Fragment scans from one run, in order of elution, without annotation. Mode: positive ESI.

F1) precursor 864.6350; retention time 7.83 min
# Product m/z	Relative
184.0728	0.156
625.5133	0.040
749.5056	0.058
749.5615	0.018
806.5644	0.023
808.5811	0.758
864.6425	1.000

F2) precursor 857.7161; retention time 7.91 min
# Product m/z	Relative
184.0732	0.152
762.5806	0.028
799.6621	0.208
813.6820	0.085
821.6462	0.138
824.6489	1.000
835.6644	0.064
857.7087	0.044

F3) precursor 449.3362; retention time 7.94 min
# Product m/z	Relative
59.0630	1.000
147.1100	0.028
149.1311	0.028
157.0920	0.025
262.2526	0.038
383.3300	0.890
449.3424	0.203

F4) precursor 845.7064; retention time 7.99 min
# Product m/z	Relative
184.0734	0.218
652.5963	0.153
776.5894	0.268
787.5942	0.057
787.6651	0.966
835.6624	1.000
845.7164	0.177

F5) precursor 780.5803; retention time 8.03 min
# Product m/z	Relative
184.0725	0.159
339.2871	0.022
361.2719	0.080
420.3230	0.057
577.5162	0.120
597.4813	0.025
607.5617	0.121
612.5517	0.038
639.5664	0.028
721.4743	0.042
748.6159	1.000

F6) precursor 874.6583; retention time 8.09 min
# Product m/z	Relative
184.0733	0.203
576.5695	0.018
787.6650	0.041
790.6232	0.040
816.6644	0.058
848.6474	0.759
874.6644	1.000

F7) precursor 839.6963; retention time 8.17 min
# Product m/z	Relative
184.0724	0.078
652.5963	0.167
776.5870	0.303
827.6920	0.036
835.6617	1.000
839.6919	0.280

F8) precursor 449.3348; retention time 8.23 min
# Product m/z	Relative
59.0623	0.293
149.0223	1.000
167.0330	0.143
191.0683	0.060
209.0795	0.071
279.1571	0.111
391.2836	0.316
449.3376	0.072

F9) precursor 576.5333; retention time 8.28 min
# Product m/z	Relative
149.0200	0.071
149.0572	0.047
163.1301	0.025
173.0534	0.051
177.0081	0.051
177.0432	0.051
191.0692	0.080
195.0178	0.088
195.0392	0.040
195.0572	0.104
219.0582	0.084
237.0721	0.074
279.0917	0.216
279.1125	0.073
301.1315	0.134
413.2704	1.000
475.4153	0.021
553.4594	0.863
576.5292	0.755

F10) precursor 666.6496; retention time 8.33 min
# Product m/z	Relative
59.0625	0.061
236.2370	0.273
250.2530	0.056
254.2465	0.044
264.2683	0.021
337.2725	0.025
369.3353	0.028
560.5711	0.025
572.5742	0.102
590.5850	1.000
608.5953	0.184
631.5630	0.075
648.6233	0.090
666.6443	0.391

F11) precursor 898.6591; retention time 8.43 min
# Product m/z	Relative
147.0443	0.006
165.0547	0.013
203.1059	0.008
221.1166	0.023
259.1684	0.033
277.1783	0.006
473.3972	0.022
508.5401	0.005
529.4586	0.193
693.6125	0.011
715.5989	0.039
811.6002	0.010
838.6816	0.025
839.5887	0.165
840.6533	0.010
895.7864	0.006
898.6622	1.000

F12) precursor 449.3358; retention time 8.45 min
# Product m/z	Relative
59.0626	1.000
149.0228	1.000
167.0323	0.177
181.0576	0.021
189.0129	0.032
191.0686	0.097
207.0645	0.040
209.0797	0.114
279.1579	0.115
301.1344	0.038
391.2571	0.025
391.2820	0.529
413.2640	0.663
436.3393	0.246
449.3379	0.108

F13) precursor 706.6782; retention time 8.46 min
# Product m/z	Relative
59.0629	0.521
149.0234	0.031
167.0345	0.036
184.0723	0.030
209.0774	0.045
248.2373	0.025
250.2500	0.054
262.2536	0.397
264.2692	0.064
279.1566	0.037
280.2614	0.071
301.1390	0.049
313.2724	0.177
327.2913	0.079
341.3073	0.143
391.2838	0.296
413.2650	0.413
436.3414	0.092
449.3322	0.103
579.5323	0.748
598.5837	0.049
614.5764	0.058
616.5999	0.736
617.5408	0.033
619.5242	0.587
630.6187	0.034
634.6116	0.249
706.6797	1.000

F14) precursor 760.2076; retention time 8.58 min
# Product m/z	Relative
184.0726	0.533
239.0940	0.025
299.0612	0.114
300.0621	0.026
301.0591	0.043
355.0690	0.028
359.0271	0.046
415.0352	0.033
417.0335	0.021
429.0879	0.046
431.0865	0.031
503.1062	0.074
505.1043	0.057
758.2191	0.489
758.5673	1.000

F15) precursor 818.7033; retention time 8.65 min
# Product m/z	Relative
184.0728	0.155
185.0758	0.051
186.0774	0.033
264.2685	0.015
278.2835	0.014
600.6052	0.009
618.6170	0.105
636.6265	0.028
759.5307	0.005
760.5803	0.033
800.6974	0.008
815.6970	0.010
816.0809	0.008
818.7081	1.000

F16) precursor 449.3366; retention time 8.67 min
# Product m/z	Relative
59.0624	1.000
149.0221	0.297
167.0343	0.045
189.0152	0.025
191.0860	0.024
279.1555	0.034
301.1410	0.055
391.2707	0.050
391.2901	0.091
413.2645	0.616
436.3419	0.254
449.3363	0.085

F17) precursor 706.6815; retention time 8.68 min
# Product m/z	Relative
59.0623	0.119
262.2524	0.113
264.2664	0.061
280.2627	0.026
413.2636	0.041
449.3340	0.020
547.4661	0.021
579.5325	0.291
586.5830	0.032
604.6011	0.131
612.6039	0.035
618.6154	0.021
622.6185	0.039
630.6149	0.508
631.6122	0.030
631.6380	0.030
648.6227	0.158
658.6077	1.000
694.5341	0.043
694.6799	0.506
706.6791	0.290

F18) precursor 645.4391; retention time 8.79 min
# Product m/z	Relative
236.2372	0.033
250.2527	0.156
252.2669	0.039
264.2680	0.458
268.2608	0.022
282.2791	0.056
429.3714	0.026
588.6029	0.022
600.6078	0.097
618.6165	1.000
636.6274	0.177
645.4422	0.167

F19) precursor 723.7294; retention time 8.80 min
# Product m/z	Relative
88.1130	0.053
250.2519	0.072
252.2693	0.026
264.2667	0.252
268.2678	0.021
282.2755	0.043
369.3493	0.064
370.3514	0.042
383.3188	0.067
411.3452	0.031
411.3681	0.022
439.3800	0.084
467.4108	0.030
523.4703	0.041
588.6105	0.043
600.6141	0.082
618.6149	1.000
636.6306	0.172
645.4417	0.338
645.5930	0.053
645.6311	0.027
656.5874	0.133
656.6418	0.039
723.7274	0.088

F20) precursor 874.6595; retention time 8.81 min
# Product m/z	Relative
184.0721	0.036
618.6149	0.064
645.4395	0.028
654.6140	0.146
668.6298	0.048
778.6042	0.259
792.6205	0.086
815.5869	0.081
816.7046	0.031
837.6782	1.000
851.6905	0.631
874.6619	0.630

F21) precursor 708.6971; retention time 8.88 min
# Product m/z	Relative
59.0627	0.303
264.2681	0.031
293.2140	0.019
311.2181	0.016
333.2047	0.025
369.3500	0.148
383.3178	0.025
409.3328	0.029
411.3447	0.023
491.4041	0.020
519.4415	0.019
577.5164	0.023
581.5358	0.025
614.6234	0.035
615.6329	0.021
632.6304	0.223
633.6310	0.073
650.6432	0.069
651.6444	0.032
664.6544	0.014
672.6223	0.679
682.5901	0.049
682.6671	0.024
696.5848	0.035
696.6827	0.038
696.7130	0.017
701.5419	0.270
708.6931	1.000

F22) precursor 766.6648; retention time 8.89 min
# Product m/z	Relative
88.1129	0.031
184.0729	0.023
264.2693	0.056
369.3538	0.070
411.3409	0.024
491.4101	0.034
614.6185	0.033
632.6328	0.269
633.6326	0.054
650.6436	0.083
663.4472	0.021
672.6229	0.406
682.6005	0.026
696.5881	0.020
696.6925	0.041
701.5493	0.152
708.6096	0.062
708.6921	1.000
737.5076	0.022
737.6156	0.829
737.7476	0.831
766.6628	0.124

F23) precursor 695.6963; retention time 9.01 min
# Product m/z	Relative
264.2672	0.112
347.1761	0.024
441.2905	0.040
580.5366	0.070
591.3925	0.021
614.6202	0.026
632.6310	0.355
647.4571	1.000
650.6399	0.132
695.7059	0.031

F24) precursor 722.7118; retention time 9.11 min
# Product m/z	Relative
59.0625	0.068
264.2670	0.037
278.2834	0.037
628.6318	0.031
634.6450	0.077
646.6446	0.340
652.6555	0.090
664.6547	0.081
686.5547	0.130
686.6389	1.000
722.7099	0.195

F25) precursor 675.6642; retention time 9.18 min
# Product m/z	Relative
360.3522	0.175
640.6265	1.000
647.4568	0.180
675.6622	0.120

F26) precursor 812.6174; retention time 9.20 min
# Product m/z	Relative
184.0724	0.404
185.0765	0.020
601.5203	0.024
623.4932	0.026
625.5130	0.066
640.6241	0.035
680.6169	0.366
684.6214	0.048
749.5070	0.092
758.5646	0.544
758.6242	0.035
784.5798	0.699
806.5636	0.384
806.6932	0.021
808.5791	1.000
808.7052	0.032
812.6115	0.961

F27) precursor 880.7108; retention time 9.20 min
# Product m/z	Relative
184.0727	0.284
680.6171	0.049
758.5663	0.109
784.5784	0.111
806.5656	0.052
808.5785	0.169
812.6115	0.278
854.6962	0.802
880.7128	1.000

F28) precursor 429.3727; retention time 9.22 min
# Product m/z	Relative
119.0904	0.091
133.0940	0.019
149.0218	0.939
149.0957	0.082
163.1149	0.064
165.0906	0.319
173.0512	0.132
175.1127	0.022
177.0079	0.111
177.0433	0.186
191.1202	0.046
195.0179	0.444
195.0435	0.047
195.0542	0.215
205.0831	0.108
205.1162	0.072
219.0525	0.529
219.0857	0.198
220.1016	0.025
237.0617	0.361
237.0991	0.202
279.0907	0.639
279.1162	0.028
279.1296	0.056
296.2036	0.029
313.1548	0.059
429.3674	1.000

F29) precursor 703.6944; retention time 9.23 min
# Product m/z	Relative
184.0723	0.043
303.2316	0.022
360.3508	0.019
367.3359	0.014
369.3511	0.321
640.6248	0.620
671.5745	0.223
688.5707	0.199
688.6462	0.048
703.6932	1.000

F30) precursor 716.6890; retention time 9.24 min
# Product m/z	Relative
59.0628	0.250
343.2246	0.057
438.3634	0.027
578.5193	0.024
640.6310	0.043
703.6944	0.117
711.5670	1.000
716.6893	0.386

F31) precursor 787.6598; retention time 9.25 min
# Product m/z	Relative
184.0730	0.632
185.0758	0.041
343.2227	0.019
490.3963	0.020
492.4144	0.019
600.5061	0.018
640.6254	0.033
671.5778	0.016
688.5770	0.016
703.6954	0.098
711.5674	0.693
716.5857	0.074
716.6898	0.619
770.6341	0.021
787.6591	1.000

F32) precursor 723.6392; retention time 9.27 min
# Product m/z	Relative
59.0619	0.106
257.2261	0.025
259.2390	0.024
264.2664	0.030
303.2303	0.036
329.2115	0.026
360.3509	0.085
367.3311	0.080
369.3499	1.000
411.3445	0.149
437.3609	0.184
439.3820	0.038
465.3893	0.054
467.4017	0.031
493.4189	0.063
515.4115	0.046
521.4481	0.041
549.4827	0.042
577.5163	0.114
646.6472	0.132
664.6419	0.371
671.5735	0.187
688.5892	0.028
706.5369	0.043
706.6075	0.105
706.7012	0.051
710.6334	0.557
723.6395	0.222

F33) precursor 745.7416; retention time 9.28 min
# Product m/z	Relative
88.1127	0.194
360.3479	0.024
369.3507	0.187
411.3470	0.039
437.3607	0.112
439.3759	0.342
463.3769	0.193
465.3915	0.068
467.4114	0.024
491.4095	0.126
493.4199	0.033
519.4399	0.177
521.4539	0.038
547.4682	0.133
549.4871	0.056
575.4982	0.177
577.5148	0.043
603.5284	0.026
646.6522	0.030
664.6448	0.129
671.5716	0.059
706.6115	0.043
710.6061	0.045
710.6334	0.125
719.6108	0.026
723.6329	0.071
736.6414	1.000
745.7432	0.152

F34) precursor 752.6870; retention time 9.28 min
# Product m/z	Relative
88.1118	0.078
184.0710	0.046
369.3502	0.125
437.3616	0.082
439.3748	0.315
463.3738	0.177
465.3958	0.094
491.4044	0.148
519.4349	0.171
521.4548	0.052
547.4708	0.154
549.4856	0.050
575.5013	0.187
577.5117	0.059
646.6489	0.062
664.6403	0.175
671.5768	0.056
710.6288	0.185
723.6395	0.104
736.6380	1.000
745.5837	0.050
745.7156	0.062
745.7421	0.141
747.5360	0.060
747.5801	0.058
747.6402	0.259
747.7413	0.077
752.6860	0.195

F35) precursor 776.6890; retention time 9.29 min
# Product m/z	Relative
88.1126	0.053
119.0267	0.082
184.0723	0.075
369.3531	0.118
437.3634	0.106
439.3771	0.263
463.3751	0.167
491.4073	0.120
519.4415	0.132
521.4603	0.046
547.4760	0.128
549.4856	0.059
575.5037	0.225
640.6318	0.069
646.6409	0.048
664.6456	0.187
671.5775	0.050
706.6032	0.039
710.6346	0.147
723.6335	0.106
736.6460	1.000
745.5735	0.057
745.6003	0.047
745.7415	0.208
747.6368	0.321
752.5493	0.036
752.6528	0.041
752.6875	0.116

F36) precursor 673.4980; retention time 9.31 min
# Product m/z	Relative
135.1160	0.023
147.1156	0.033
149.1305	0.020
161.1319	0.037
288.2685	0.025
303.2317	0.021
358.3384	0.248
367.3373	0.020
369.3475	0.214
370.3534	0.269
371.3561	0.164
638.6111	1.000
639.6223	0.092
640.6298	0.037

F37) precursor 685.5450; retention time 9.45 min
# Product m/z	Relative
279.2317	0.017
317.2090	0.113
367.3300	0.007
369.3507	0.055
370.3511	0.022
429.3759	0.012
468.4169	0.008
647.4537	0.061
647.5715	0.188
647.6821	0.007
685.5504	1.000

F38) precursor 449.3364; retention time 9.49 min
# Product m/z	Relative
59.0628	0.614
149.0232	1.000
150.0403	0.026
167.0327	0.148
191.0722	0.110
209.0817	0.092
279.1576	0.114
301.1422	0.055
369.3427	0.022
369.3557	0.091
391.2820	0.392
413.2646	0.837
449.3396	0.085

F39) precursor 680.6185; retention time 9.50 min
# Product m/z	Relative
147.1168	0.031
161.1314	0.029
243.2131	0.022
277.2151	0.112
295.2256	0.289
369.3509	1.000
391.2856	0.065
413.2639	0.261
449.3408	0.031
495.2665	0.031
663.4512	0.076
663.5665	0.318
680.6173	0.747

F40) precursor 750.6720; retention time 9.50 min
# Product m/z	Relative
88.1130	0.277
277.2151	0.046
295.2277	0.100
369.3513	0.537
391.2807	0.018
413.2664	0.099
449.3365	0.019
451.3815	0.023
549.4863	0.032
551.3361	0.024
580.5422	0.022
607.3953	0.032
663.4511	0.084
663.5710	0.218
680.6190	0.789
680.6862	0.024
721.4795	0.046
721.6220	0.808
750.6715	1.000

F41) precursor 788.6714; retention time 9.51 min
# Product m/z	Relative
184.0733	0.250
185.0755	0.015
467.4066	0.024
489.3938	0.024
491.4066	0.047
493.4244	0.043
495.4401	0.035
515.4092	0.025
517.4265	0.015
521.4547	0.012
543.4375	0.020
545.4573	0.012
571.4742	0.023
573.4814	0.015
575.5018	0.018
577.5197	0.017
599.5049	0.023
601.5182	0.025
663.5696	0.014
680.6185	0.058
721.6240	0.059
750.5593	0.012
750.6715	0.107
758.5684	0.412
760.5837	0.554
771.6424	0.024
788.6694	1.000

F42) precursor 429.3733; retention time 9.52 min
# Product m/z	Relative
57.0746	0.028
57.0832	0.085
59.0707	0.029
123.0845	0.084
137.0952	0.514
160.0870	0.095
163.1083	0.096
165.0889	1.000
175.1329	0.050
187.1090	0.051
187.1457	0.052
205.1158	0.162

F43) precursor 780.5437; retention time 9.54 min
# Product m/z	Relative
59.0626	0.068
146.9820	0.020
184.0719	0.035
369.3498	0.091
411.3473	0.070
429.3701	0.070
439.3761	0.576
467.4078	0.297
495.4367	0.337
523.4677	0.154
551.4998	0.234
597.4819	0.061
708.5162	0.039
708.6258	0.180
708.7250	0.021
712.5759	0.056
712.6408	1.000
721.4740	0.061
745.6255	0.071
763.6326	0.023
780.5476	0.760

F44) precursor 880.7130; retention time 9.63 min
# Product m/z	Relative
184.0722	0.136
337.2731	0.025
519.4385	0.090
543.4391	0.141
545.4550	0.129
547.4697	0.094
551.5005	0.023
565.4816	0.068
567.4340	0.028
569.4566	0.052
571.4671	0.024
573.4865	0.020
577.5223	0.047
591.4983	0.082
595.4682	0.082
597.4871	0.070
599.5021	0.040
623.4973	0.044
769.6282	0.218
810.5926	0.109
823.6818	0.086
840.7043	1.000
847.6820	0.039
864.7042	0.777
880.7149	0.917

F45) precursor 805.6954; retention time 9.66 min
# Product m/z	Relative
59.0625	0.129
149.0222	0.186
167.0321	0.034
184.0718	0.039
189.0160	0.023
191.0690	0.030
209.0820	0.039
279.1594	0.068
301.1402	0.072
391.2822	0.202
413.2645	1.000
805.6951	0.499

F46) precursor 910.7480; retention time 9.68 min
# Product m/z	Relative
599.5012	0.174
601.5179	0.076
623.5017	0.037
625.5165	0.021
758.5662	0.040
805.6948	0.028
845.6611	1.000
893.7183	0.049
910.7499	0.455

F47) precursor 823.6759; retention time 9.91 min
# Product m/z	Relative
263.2377	0.005
519.4391	0.103
521.4550	0.203
523.4689	0.006
543.4376	0.006
545.4544	0.056
547.4709	0.082
573.4866	0.075
575.5023	0.055
601.5177	0.114
801.6932	0.013
818.7222	0.123
823.6771	1.000

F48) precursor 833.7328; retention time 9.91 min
# Product m/z	Relative
59.0622	0.073
521.4547	0.031
533.4540	0.038
535.4692	0.049
547.4746	0.022
559.4689	0.030
571.4713	0.026
573.4865	0.056
575.4979	0.020
601.5182	0.045
813.6918	0.027
818.7197	0.043
823.6757	1.000
830.7139	0.486
833.7305	0.348

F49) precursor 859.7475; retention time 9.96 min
# Product m/z	Relative
59.0627	0.116
184.0722	0.026
535.4686	0.023
547.4686	0.039
557.4531	0.023
559.4690	0.146
561.4849	0.169
563.4975	0.027
575.4989	0.043
597.4854	0.100
599.5007	0.164
601.5159	0.021
839.7080	0.089
849.6900	0.852
856.7327	1.000
859.7430	0.702

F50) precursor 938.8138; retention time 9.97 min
# Product m/z	Relative
88.1123	0.145
184.0736	0.039
559.4733	0.035
561.4844	0.142
585.4857	0.108
587.5018	0.052
597.4830	0.032
599.5005	0.035
609.4844	0.033
623.4944	0.036
625.5149	0.040
627.5300	0.038
647.4949	0.038
815.7131	0.024
824.6827	0.031
839.7090	0.020
849.6890	0.218
856.7308	0.232
859.7520	0.299
876.7076	0.674
876.7825	0.034
889.7431	0.038
902.7121	0.451
902.8073	0.192
906.7462	1.000
938.8044	0.740

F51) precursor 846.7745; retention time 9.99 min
# Product m/z	Relative
263.2353	0.037
493.4227	0.095
495.4391	0.264
519.4393	0.272
521.4533	0.100
545.4522	0.065
546.4583	0.167
547.4680	0.572
548.4742	0.775
549.4786	0.955
550.4890	0.263
551.4931	0.288
571.4693	0.037
572.4739	0.125
573.4791	0.201
574.4886	0.192
575.4966	0.500
577.5120	0.114
599.4993	0.109
600.5056	0.467
601.5092	0.693
602.5173	0.043
603.5263	0.081
780.7022	0.107
792.7054	1.000
811.7009	0.090
829.7156	0.660
844.0250	0.042

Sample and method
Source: Homo sapiens
Run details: material: plasma
Title: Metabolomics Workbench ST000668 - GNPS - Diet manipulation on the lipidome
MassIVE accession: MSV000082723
